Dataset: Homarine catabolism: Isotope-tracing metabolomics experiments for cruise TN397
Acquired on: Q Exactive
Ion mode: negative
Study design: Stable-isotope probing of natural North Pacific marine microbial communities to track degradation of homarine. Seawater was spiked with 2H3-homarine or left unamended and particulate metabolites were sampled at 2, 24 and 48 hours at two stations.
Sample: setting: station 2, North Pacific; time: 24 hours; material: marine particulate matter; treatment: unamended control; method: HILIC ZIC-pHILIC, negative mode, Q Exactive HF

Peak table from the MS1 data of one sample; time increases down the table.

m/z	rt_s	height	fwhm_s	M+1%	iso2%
96.976	321	2.4e5	6	-	-
84.044	321	6.6e4	12	-	-
214.081	322	8.5e4	26	-	-
121.059	322	6.8e4	17	-	-
157.011	323	5.3e4	15	-	-
77.968	324	6.9e4	79	-	-
210.078	325	8.3e4	14	-	-
306.069	325	6.9e4	46	-	-
112.014	325	4.4e4	5	-	-
243.100	325	4.1e4	10	-	-
144.056	327	2.4e5	9	-	-
94.931	327	7.5e4	6	-	-
248.766	327	7.3e4	5	57	-
211.912	327	6.3e4	5	-	-
201.089	327	6.2e4	16	-	-
95.028	327	6.1e4	6	-	-
249.178	327	6.0e4	9	-	-
196.062	327	4.9e4	7	-	-
123.974	327	4.5e4	11	-	-
122.054	327	4.0e4	6	-	-
230.105	327	3.9e4	6	-	-
78.966	328	6.0e4	42	-	-
94.003	328	5.9e4	8	-	-
154.946	328	5.4e4	5	-	-
85.003	328	4.9e4	7	-	-
161.082	329	1.4e5	8	-	-
104.024	329	1.3e5	4	-	-
117.045	329	6.7e4	15	-	-
143.035	329	5.5e4	50	-	-
93.028	329	5.3e4	17	-	-
126.030	329	4.8e4	8	-	-
188.057	329	4.6e4	11	-	-
123.067	330	1.3e5	8	-	-
119.034	330	7.9e4	13	-	-
134.059	330	6.8e4	17	-	-
150.030	330	5.2e4	7	-	-
116.034	330	5.0e4	5	-	-
176.082	330	4.7e4	5	-	-
149.082	330	4.6e4	11	-	-
292.192	330	4.1e4	7	-	-
61.017	331	4.7e5	13	-	-
215.009	332	4.0e4	12	-	-
139.937	334	8.9e4	19	-	-
61.027	336	1.0e5	20	-	-
235.954	337	6.4e4	37	-	-
99.044	337	4.7e4	7	-	-
227.202	337	3.8e4	6	-	-
137.940	338	3.8e5	118	-	-
89.013	338	2.1e5	17	-	-
213.088	339	8.8e4	7	-	-
154.947	339	7.7e4	47	-	-
311.169	339	6.3e4	15	-	-
179.057	340	7.2e4	8	-	-
126.030	340	5.2e4	16	-	-
122.024	340	4.0e4	6	-	-
61.004	341	7.1e4	10	-	-
248.766	341	5.6e4	5	-	-
171.138	341	5.5e4	47	-	-
211.912	341	4.6e4	5	-	-
61.017	342	5.0e5	6	-	-
203.093	342	6.4e4	31	-	-
99.055	342	6.2e4	31	-	-
124.019	342	4.2e4	22	-	-
96.056	343	2.9e5	32	-	-
146.035	343	1.1e5	13	-	-
214.080	343	9.2e4	14	-	-
134.059	343	7.2e4	16	-	-
230.105	343	5.2e4	7	-	-
224.094	343	4.8e4	12	-	-
292.192	343	4.2e4	15	-	-
104.024	344	1.9e5	6	-	-
158.046	344	1.1e5	16	-	-
173.046	344	9.3e4	12	-	-
117.019	344	9.0e4	16	-	-
137.046	344	7.2e4	42	-	-
157.011	344	5.1e4	19	-	-
96.044	344	5.1e4	27	-	-
80.024	344	5.0e4	10	-	-
96.019	344	4.4e4	11	-	-
65.997	345	2.5e5	12	-	-
76.003	345	1.7e5	7	-	-
73.016	345	9.5e4	9	-	-
109.941	345	9.4e4	9	-	-
82.960	345	7.9e4	25	-	-
93.020	345	5.2e4	16	-	-
115.014	345	4.5e4	6	-	-
248.901	345	3.8e4	6	-	-
92.032	346	1.4e5	15	-	-
61.027	346	1.0e5	10	-	-
142.040	346	8.9e4	13	-	-
183.067	346	8.8e4	18	-	-
110.024	346	7.6e4	16	-	-
204.089	346	7.5e4	9	-	-
174.067	346	7.4e4	24	-	-
146.046	346	7.0e4	51	-	-
176.057	346	6.7e4	12	-	-
228.089	346	6.4e4	8	-	-
196.062	346	6.3e4	14	-	-
164.046	346	6.3e4	14	-	-
176.082	346	6.2e4	17	-	-
311.169	346	5.8e4	16	-	-
123.030	346	5.4e4	13	-	-
237.089	346	5.3e4	9	-	-
119.048	346	4.8e4	12	-	-
151.050	346	4.3e4	6	-	-
119.060	347	1.7e5	8	-	-
189.078	347	1.6e5	17	-	-
169.051	347	5.6e4	17	-	-
96.976	348	3.2e5	30	-	-
119.024	348	1.2e5	5	-	-
120.019	348	1.1e5	20	-	-
146.054	348	7.0e4	18	-	-
201.078	348	6.9e4	16	-	-
211.073	348	6.3e4	11	-	-
121.059	348	6.1e4	12	-	-
150.030	348	5.8e4	12	-	-
125.071	348	5.3e4	17	-	-
159.030	348	5.3e4	12	-	-
325.185	348	4.7e4	5	-	-
116.034	348	4.2e4	13	-	-
172.957	349	2.6e5	64	-	-
140.985	349	7.7e4	22	-	-
61.004	349	7.0e4	14	-	-
115.003	349	4.9e4	16	-	-
61.001	350	3.9e5	7	-	-
108.032	351	4.4e4	9	-	-
199.073	352	7.7e4	33	-	-
170.996	352	9.6e4	37	-	-
228.070	352	5.1e4	26	-	-
117.045	353	5.2e4	15	-	-
113.023	353	4.0e4	7	-	-
115.050	354	6.7e4	42	-	-
112.014	354	5.5e4	22	-	-
95.975	355	1.0e5	76	-	-
237.124	356	4.3e5	288	-	-
61.017	357	4.5e5	7	-	-
213.073	357	7.8e4	6	-	-
214.081	358	8.7e4	18	-	-
473.283	358	4.6e4	15	-	-
103.039	359	5.4e4	15	-	-
122.024	359	4.0e4	25	-	-
152.038	361	2.9e5	15	-	-
214.039	361	7.3e4	17	-	-
61.043	361	6.1e4	12	-	-
74.993	361	5.8e4	8	-	-
159.077	362	1.2e5	39	-	-
93.972	362	1.2e5	14	-	-
61.115	362	2.3e5	41	-	-
84.044	362	7.7e4	57	-	-
152.001	363	2.1e5	54	-	-
199.170	363	6.5e4	63	-	-
221.154	363	5.0e4	64	-	-
134.046	364	1.0e5	15	-	-
112.014	364	4.5e4	13	-	-
93.008	365	3.3e5	14	-	-
160.062	365	1.7e5	12	-	-
152.046	365	1.6e5	8	-	-
112.051	365	1.3e5	13	-	-
137.045	365	1.3e5	7	-	-
179.057	365	1.3e5	9	-	-
96.008	365	1.2e5	9	-	-
94.003	365	1.2e5	6	-	-
158.071	365	1.1e5	12	-	-
112.039	365	1.1e5	10	-	-
146.046	365	1.0e5	5	-	-
83.043	365	9.3e4	14	-	-
191.093	365	9.2e4	12	-	-
213.089	365	8.8e4	11	-	-
93.020	365	8.6e4	9	-	-
150.030	365	8.5e4	16	-	-
174.067	365	8.4e4	13	-	-
149.082	365	8.3e4	18	-	-
122.054	365	8.3e4	7	-	-
80.024	365	8.0e4	5	-	-
196.062	365	8.0e4	8	-	-
178.061	365	6.7e4	9	-	-
137.071	365	6.4e4	5	-	-
137.054	365	6.3e4	5	-	-
99.055	365	5.7e4	28	-	-
108.045	365	5.4e4	20	-	-
125.071	365	5.3e4	14	-	-
193.073	365	4.9e4	10	-	-
131.043	365	4.7e4	8	-	-
132.019	365	4.6e4	16	-	-
180.077	365	4.1e4	9	-	-
117.055	366	3.9e4	6	-	-
176.057	367	5.5e4	8	-	-
119.048	367	5.2e4	6	-	-
137.940	368	3.7e5	20	-	-
110.071	368	6.8e4	7	-	-
218.104	368	5.4e4	13	-	-
149.054	368	5.3e4	8	-	-
147.055	368	4.6e4	9	-	-
96.044	368	4.5e4	15	-	-
139.062	368	4.5e4	5	-	-
91.039	370	3.9e5	18	-	-
96.976	370	3.6e5	48	-	-
161.045	370	1.8e5	36	-	-
202.073	370	1.4e5	9	-	-
117.091	370	4.5e4	6	-	-
